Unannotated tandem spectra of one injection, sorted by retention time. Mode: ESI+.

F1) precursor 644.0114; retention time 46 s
strong (>30%): 341.1984 325.2020 339.1826 327.2178
medium (5-30%): 326.2078 343.2079 328.2273 644.0141 342.2039 340.1804 327.1827 373.1913 409.0272 337.0458 389.1787 291.1453 285.2215 323.7774 210.0333 602.0003 325.1451 313.2025 329.2262

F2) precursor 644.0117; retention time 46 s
strong (>30%): 325.2034 341.1991 327.2177 339.1842
medium (5-30%): 326.2045 342.2040 328.2212 644.0103 343.2137 340.1882 329.1999 329.1025 211.1315 375.2041
weak (<5%): 347.1542 191.0505 293.1245 329.1313 622.0391

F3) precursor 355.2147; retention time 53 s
strong (>30%): 355.2155
medium (5-30%): 105.0395 131.0541 353.1826 157.0757 209.1125 95.0166 107.0545 173.1124 110.0372 159.0608
weak (<5%): 245.0357 125.0665 134.0769 311.1896 183.0938 303.1633 98.9528 273.1058 227.1233 252.9086 109.0333 121.0375 121.0130 151.0862

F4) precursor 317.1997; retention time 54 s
strong (>30%): 133.0737 145.0748 119.0560 157.0767 147.0909 107.0543 131.0565 121.0722 159.0926 105.0381 171.0932 143.0592 93.0371 161.0723 183.0956 197.1127 169.0779 201.1072 159.0556 215.1244 155.0612 185.1111
medium (5-30%): 135.0541 91.0216 173.1102 173.0737 187.1266 199.1280

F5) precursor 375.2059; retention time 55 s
strong (>30%): 375.2055 339.1826 357.1950
medium (5-30%): 373.1891 340.1866
weak (<5%): 358.1971 175.0900 133.0738 131.0568 119.0564 95.0529 147.0947 177.0680 161.0722 155.0630 199.1262 135.0539 147.0561 107.0519 321.1705 341.1917 124.0829 313.2049 121.0325 225.1454 359.1705 168.0693 359.2044

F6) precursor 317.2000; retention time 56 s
strong (>30%): 145.0755 119.0565 159.0931 133.0739 107.0539 147.0913 157.0778 105.0388 169.0786 143.0599 121.0723 131.0576 201.1071 197.1124 183.0950 93.0370 171.0937 215.1264 155.0614 185.1109 199.1269 227.1259 173.1100 159.0560 161.0716 91.0206 253.1802 149.0709

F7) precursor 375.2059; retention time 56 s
strong (>30%): 375.2047 339.1829 357.1944
medium (5-30%): 373.1883 340.1875
weak (<5%): 358.2031 163.0532 133.0742 171.0955 329.1608 161.0719 147.0904 373.1529 159.0948 181.0831 197.1089 219.1222 205.0788 355.1823 143.0569 169.0749 341.1894 131.0587 147.0556 183.0907 123.0549 225.0726 199.0962

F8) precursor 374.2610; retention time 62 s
strong (>30%): 374.2573 372.1805 177.0683 339.1836
medium (5-30%): 171.0984 173.0752 359.1754 145.0732 215.1251 355.1783 119.0554 183.0929 315.1435 157.0764 131.0588 358.1961 149.0697 121.0733 357.1944 133.0730 166.0617 372.2526 91.0216 143.0553 163.0537 181.0148 147.0925 247.9217

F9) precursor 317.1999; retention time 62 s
strong (>30%): 119.0569 107.0543 105.0386 159.0928 133.0739 131.0576 157.0775 171.0942 161.0729 197.1124 169.0789 93.0371 145.0747 143.0586 175.0902 95.0542 135.0897 147.0913 91.0215 173.1112 185.1118 187.0909 135.0535 181.0809 149.0724 183.0939 161.1101 121.0706

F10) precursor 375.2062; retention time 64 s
strong (>30%): 339.1820 375.2047 357.1948 373.1884
medium (5-30%): 359.1731 147.0925 161.0724 358.1984 121.0710 185.1130 119.0572 235.1161 340.1868 215.1249 95.0527 163.0536 159.0898 213.1442 135.0935 239.1263 179.0180 355.1735 211.1313 105.0374 197.1140 209.1151 239.1598 155.0661

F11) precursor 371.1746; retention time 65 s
strong (>30%): 371.1740
medium (5-30%): 369.1572 128.1155 339.1827 353.1644 133.0732
weak (<5%): 369.1928 357.1964 119.0527 175.0876 185.0765 145.0754 369.2297 181.0767 191.0860 228.0436 267.9299 204.9595 268.0576 315.1100 100.9391 147.0144 311.1676 329.1654 303.1080 269.0492 312.9366

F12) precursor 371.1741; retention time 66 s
strong (>30%): 371.1745
medium (5-30%): 369.1972 169.0789 369.1591 247.9184
weak (<5%): 145.0795 181.0806 173.0736 143.0591 120.9488 147.0611 159.0936 201.1125 225.0244 131.0577 121.0397 233.0359 121.0726 135.0888 146.0771 81.0363 337.1734 355.9400 327.1525 171.0957 221.0062 86.0333

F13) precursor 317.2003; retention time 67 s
strong (>30%): 105.0390 119.0565 107.0548 159.0924 145.0754 131.0577 133.0730 143.0587 147.0905 147.0555 161.0726 173.1113 121.0731 171.0952 169.0782 157.0784
medium (5-30%): 197.1106 109.0349 183.0950 149.0721 93.0367 185.1104 135.0554 189.1060 299.1856 81.0366 175.0909 163.0873

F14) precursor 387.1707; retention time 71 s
strong (>30%): 387.1694
medium (5-30%): 385.1556 341.1614 385.2335 359.1809 325.2028 371.1736 247.1136 355.1385 159.0902 203.0516 177.0682 327.2211 355.1736 357.1546 160.0611 131.0593 285.1383 245.0961 327.1816 201.0692 133.0382 369.1575 157.0760 163.0501 291.1197 255.1219 171.0956

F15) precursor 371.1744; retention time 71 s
strong (>30%): 371.1751
medium (5-30%): 369.1582 369.1965 355.1798 159.0547 353.9544 233.1378 133.0733 259.1174 145.0775 91.0239 161.0664 179.0856 132.9964 135.0919 323.1514 174.1196 93.0357 107.0561 203.1237 165.0645
weak (<5%): 265.9260 156.0688 318.9784 181.0771 194.0049 213.1503 135.0532

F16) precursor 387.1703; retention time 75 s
strong (>30%): 387.1706 325.2032
medium (5-30%): 355.1748 369.1499 84.9251 369.1972 385.1537 385.2294 341.1526 337.1680 81.0356 247.1236 356.1732 371.1740 259.1096 203.0469 249.1301 218.8922 323.1122 327.2108 129.0433 370.1690 163.0804 137.0322 189.0687 205.0607 342.1645 338.8721

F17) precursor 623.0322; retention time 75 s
strong (>30%): 623.0316 540.0047 477.9849
medium (5-30%): 558.0151 393.9643 475.9884 455.9829 415.9654 413.9712 351.9508 541.0068 331.9438 289.9291
weak (<5%): 457.9789 373.9567 353.9468 395.9582 291.9258

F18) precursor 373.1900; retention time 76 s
strong (>30%): 373.1898 371.1749
medium (5-30%): 355.1740 107.0563 357.1953 175.0559 339.1821 119.0578 171.0950 177.0681
weak (<5%): 147.0579 128.0353 157.0780 189.0694 188.0543 353.1658 159.0957 297.9815 149.0753 166.0617 190.0812 167.0669 93.0366 135.0543 273.1301 161.0708 208.1068 229.1110

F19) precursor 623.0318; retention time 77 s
strong (>30%): 623.0317 540.0037
medium (5-30%): 558.0145 477.9863 393.9634 475.9900 455.9822 413.9693 415.9667 541.0068 331.9447 351.9499 457.9790 289.9305
weak (<5%): 353.9480 373.9569 290.9153 329.9464

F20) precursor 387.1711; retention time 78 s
strong (>30%): 387.1711 341.1258 355.1769
medium (5-30%): 325.2004 385.1506 355.1419 342.1295 359.1729 341.1605 337.1664 369.1867 356.1416 317.1634 190.0360 371.1769 187.0525 385.2240 229.0658 353.1670 188.0281 327.1475 249.1275 328.1917 370.1728 342.1695 162.0683 327.2142 203.0490

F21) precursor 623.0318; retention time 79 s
strong (>30%): 623.0317 540.0041 477.9854 558.0149
medium (5-30%): 393.9626 475.9897 455.9821 413.9699 331.9450 541.0085 415.9658 351.9522 457.9796
weak (<5%): 289.9290 290.9140 287.9342 373.9556 395.9620

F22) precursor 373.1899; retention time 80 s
strong (>30%): 373.1913 371.1743
medium (5-30%): 357.1920 161.0758 355.1838 145.0762 95.0541 217.0681 371.2580 177.0706 175.0882 273.1340 298.9738 325.1717 357.1659 133.0751 269.1773 107.0548
weak (<5%): 161.0991 120.9482 211.1252 206.0751 224.9226 276.9849 205.1056 147.0893 256.9139 157.0775

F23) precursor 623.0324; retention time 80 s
strong (>30%): 623.0315 540.0048
medium (5-30%): 477.9854 558.0157 475.9914 393.9640 455.9825 541.0070 415.9660 413.9704 331.9430 351.9516 289.9314
weak (<5%): 457.9797 478.9792 287.9355

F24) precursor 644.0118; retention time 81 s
strong (>30%): 325.2032 327.2174 341.1977 339.1807
medium (5-30%): 342.2055 326.2061 343.2104 644.0146 340.1876 328.2201 357.1877 355.2118 343.1768 329.1547 277.0872 373.1991 491.1078 344.2180 179.0250
weak (<5%): 329.2063

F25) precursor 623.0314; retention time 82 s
strong (>30%): 623.0317 540.0041 477.9853
medium (5-30%): 558.0143 475.9893 393.9637 455.9826 415.9655 413.9716 331.9442 541.0048 351.9506 289.9298
weak (<5%): 457.9805 395.9601 291.9255 287.9351 290.9140

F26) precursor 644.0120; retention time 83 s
strong (>30%): 325.2036 341.1985 327.2178 339.1848
medium (5-30%): 326.2067 328.2231 340.1849 342.2010 644.0048 343.2075 345.2285 355.2126 225.1136 329.2381 507.1042 262.9185 355.1871
weak (<5%): 371.1681 473.0013

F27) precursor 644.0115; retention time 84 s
strong (>30%): 325.2025 341.1999 339.1830 327.2188
medium (5-30%): 328.2213 340.1842 644.0104 326.2044 342.2023 343.2150 345.2286 323.1845 357.1975
weak (<5%): 344.2175 373.1929 343.1783 602.0211 295.1373 291.1073 622.0190 463.1210 355.1452 361.2292 216.9010 288.8929

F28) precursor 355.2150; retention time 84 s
strong (>30%): 355.2144
medium (5-30%): 109.0352 105.0387 163.0136 147.0874 173.0423 126.9814 110.0718 133.0737 201.0726 215.0465 159.0572
weak (<5%): 142.0529 199.0148 189.1031 161.1056 180.0724 97.0334 268.9060 339.1873 216.9231 215.0131 151.0490 157.0791 221.1149 242.9700

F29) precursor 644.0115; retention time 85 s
strong (>30%): 325.2016 339.1839 327.2220 341.1970 340.1872 644.0096 342.2031
medium (5-30%): 343.2164 328.2227 326.2077 602.0135 329.2298 295.1474 357.1926 341.1483 359.2177 346.2082 233.0987 353.2117 355.2126 496.1628

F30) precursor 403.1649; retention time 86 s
strong (>30%): 271.0803 358.2307 403.1655
medium (5-30%): 341.1963 359.2280 371.1397 188.0234 401.1828 369.1659 107.0563 193.0848 121.0733 145.0778 192.0833 187.0554 357.1598 129.0453 272.0805 401.2215 373.1582 217.1050 387.1673 161.0336 357.1237 109.0360 133.0368 255.1199 157.0737

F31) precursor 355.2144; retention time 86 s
strong (>30%): 355.2150
medium (5-30%): 353.1579 173.1127 191.0848 312.1631 153.0690 223.1396 123.0519 213.1021 133.0743 177.0664 119.0580 129.0448 64.9093 189.0721 353.2144 109.0347 131.0588

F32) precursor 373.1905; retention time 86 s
strong (>30%): 373.1916 371.1732 247.1141
medium (5-30%): 233.0976 353.9472 343.1413 119.0568 355.1728 133.0743 145.0798 121.0705 189.0666 285.9301 211.0956 100.9406 187.0935 165.0814 252.8607 107.0526 141.0457 133.0358 211.1251 259.1154 196.0231 207.9356 355.9470 217.0682
weak (<5%): 159.0972

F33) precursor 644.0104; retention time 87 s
strong (>30%): 325.2015 327.2175 341.1988 339.1817 340.1834
medium (5-30%): 644.0135 342.2002 326.2053 343.1757 328.2231 329.1978 345.2341 357.1913 541.0994 329.1559 324.1881 423.6918 622.0322 355.1766 323.1882 299.1646 311.1820 300.1162 496.5896 375.1827 595.9065

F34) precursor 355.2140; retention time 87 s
strong (>30%): 355.2131
medium (5-30%): 107.0563 145.0758 105.0391 109.0711 171.0965 119.0565 131.0583 162.9811 153.0667 99.0092 162.0767
weak (<5%): 185.0729

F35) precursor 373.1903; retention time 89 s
strong (>30%): 373.1903 233.0955 371.1780
medium (5-30%): 234.1019 343.1387 163.0504 171.0940 357.1615 145.0722 223.1326 175.0947 118.9511 245.9201 247.0624 297.9839
weak (<5%): 313.9505 355.1782 354.1836 199.9103 359.1744

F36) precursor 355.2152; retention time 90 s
strong (>30%): 355.2154
medium (5-30%): 105.0374 135.0544 145.0773 353.2024 109.0334 121.0354 194.0858 160.0961 133.0731 131.0572 207.0899 336.2113 173.1070 191.0834 185.1117 169.0773 241.0590 353.1614 189.1020 188.0952 203.0599 187.1260 278.9345

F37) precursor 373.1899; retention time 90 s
strong (>30%): 373.1899 371.1722 233.0967
medium (5-30%): 371.2093 159.0943 343.1421 95.0528 247.1140 203.0459 247.9189 290.9664 183.0995 255.0083 317.1664 119.0568 133.0759 293.0969
weak (<5%): 313.2004 196.1100 339.1835 371.1357 121.0359 165.0143 358.1951 187.0508

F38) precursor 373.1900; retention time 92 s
strong (>30%): 373.1903 371.1731
medium (5-30%): 233.0983 135.0515 247.9192 355.1854 371.2125 339.1813 343.1438 119.0571 143.0592 187.0904 169.0785 177.0674 343.1802 121.0709 149.0352 105.0404 271.1927 206.0958 290.9140 311.1795 317.9803 355.9377
weak (<5%): 183.0906 313.1746 203.0437 288.9138

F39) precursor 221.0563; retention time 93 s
strong (>30%): 221.0566 177.0267
medium (5-30%): 150.0118 135.9939 132.9422 108.9801 128.9947 175.0123 151.0183 103.9962 144.0420
weak (<5%): 142.9877 79.0187 144.9944 159.0078 219.0537 145.0751 203.0396 98.9447 140.9411 149.0058 143.0288 164.0429 166.9994 200.9692 205.0242 96.9990 91.0203

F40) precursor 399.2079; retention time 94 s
strong (>30%): 399.2064
medium (5-30%): 339.1815 341.1984 340.1861 131.0572
weak (<5%): 117.0387 161.0724 175.0846 331.2062 145.0766 115.9326 271.0764 375.2082 355.1888 357.1691 215.1315 173.0727 191.0860 165.0663 209.0626 185.1130 197.1148 355.2239 119.0201 185.0310 321.1654 397.1566 151.0489

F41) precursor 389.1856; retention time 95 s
strong (>30%): 389.1859 387.1689
medium (5-30%): 359.1862 177.0688 341.1655 369.1584 329.1577 247.1152 133.0742 225.0244 163.0511 95.0542 261.1044 373.1863 371.1709 263.0845 245.1011 357.1597 208.1544 81.0381 343.1756 133.0385 303.1175 372.1799 166.1317 191.0850 107.0557 327.2132

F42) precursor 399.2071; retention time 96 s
strong (>30%): 399.2059
medium (5-30%): 339.1823 341.1994
weak (<5%): 340.1844 357.1847 144.9653 171.0944 105.0376 177.0729 143.0598 147.0898 343.1799 247.9178 121.0361 254.9211 355.1024 359.1765 257.0671 117.0425 353.1553 157.0768

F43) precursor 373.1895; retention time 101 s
strong (>30%): 373.1873 371.1761
medium (5-30%): 231.1208 119.0570 357.1922 173.1092 177.0666 157.0776 125.0680 355.1770 121.0729 195.0965
weak (<5%): 241.1769 185.1112 345.1867 209.1171 149.0697 314.1987 272.9709 109.0333 135.0873 209.0774 143.0611 213.1110 137.0694 197.1088 289.1255 163.0577

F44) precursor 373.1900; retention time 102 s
strong (>30%): 373.1902 371.1797
medium (5-30%): 355.1738 315.1437 138.9611 210.9328 119.0539 191.0434 357.1530 245.9670 187.0563 168.0741
weak (<5%): 307.9818 313.1734 355.9375 173.0357 214.9352 192.9197 299.1351 247.9183 132.9033 329.9545

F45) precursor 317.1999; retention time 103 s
strong (>30%): 145.0755 119.0568 157.0765 107.0551 105.0393 161.0739 147.0904 159.0920 133.0741 185.1107 173.1101 131.0580 169.0787 171.0944 93.0364 143.0596 183.0954 177.0676 121.0724 199.1293 147.0549 161.1091 91.0214 129.0420 135.0528 201.1098 299.1872 197.1092

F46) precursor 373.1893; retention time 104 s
strong (>30%): 373.1888 371.1746
medium (5-30%): 313.9351 119.0557 159.0946 269.1339 177.0689
weak (<5%): 175.0464 315.1435 145.0779 297.1346 147.0532 107.0560 163.0506 357.1498 355.9445 355.1758 183.0959 161.1109 318.8849 133.0734 147.0943 109.0349 188.9023 245.0999 170.0603 291.9228 313.1633

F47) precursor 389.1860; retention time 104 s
strong (>30%): 389.1839 387.1702
medium (5-30%): 359.1817 387.2060 331.1471 341.1652 161.0714 371.1693 95.0520 327.2213 233.0959 343.1783 373.1947 231.1187 197.1127 237.0280 107.0528 189.0367 145.0427 329.1199 275.1433 285.1695 143.0615 206.8693 95.0146 214.9004 330.1874 229.0203

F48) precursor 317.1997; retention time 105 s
strong (>30%): 119.0563 133.0740 161.0723 159.0923 105.0387 145.0746 131.0576 93.0370 143.0578 157.0770 121.0718 183.0951 173.1100 147.0895 197.1122 107.0545 173.0739 169.0785 155.0611 109.0352 147.0537 175.0898 171.0947 199.1266 149.0702 95.0531 215.1243 135.0535

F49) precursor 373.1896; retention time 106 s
strong (>30%): 373.1892 371.1763
medium (5-30%): 177.0681 121.0699 355.1834 97.0343 163.0453 147.0933
weak (<5%): 105.0374 257.0854 269.1351 356.1806 145.0771 133.0707 160.9924 232.9440 247.9135

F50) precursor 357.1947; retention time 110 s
strong (>30%): 357.1939 355.2171 355.1777
medium (5-30%): 133.0746 105.0381 339.1821 81.0344 145.0764 183.0977 159.0958 253.1844 93.0355 123.0534 131.0584 161.0662
weak (<5%): 201.1071 173.1103 292.8896 195.0919 301.1342 135.0492 142.0580

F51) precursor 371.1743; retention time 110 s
strong (>30%): 371.1761
medium (5-30%): 355.1768 369.1909 369.1597 131.0584 369.2256 119.0553 327.1544 313.9317 147.0909 133.0744 139.0112 175.0078 207.0953 270.9659
weak (<5%): 228.8950 165.1004 283.1463 107.0171 248.8997 161.0730

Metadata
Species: Lobophytum sp.
Acquired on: maXis
Material: soft coral extract
Project: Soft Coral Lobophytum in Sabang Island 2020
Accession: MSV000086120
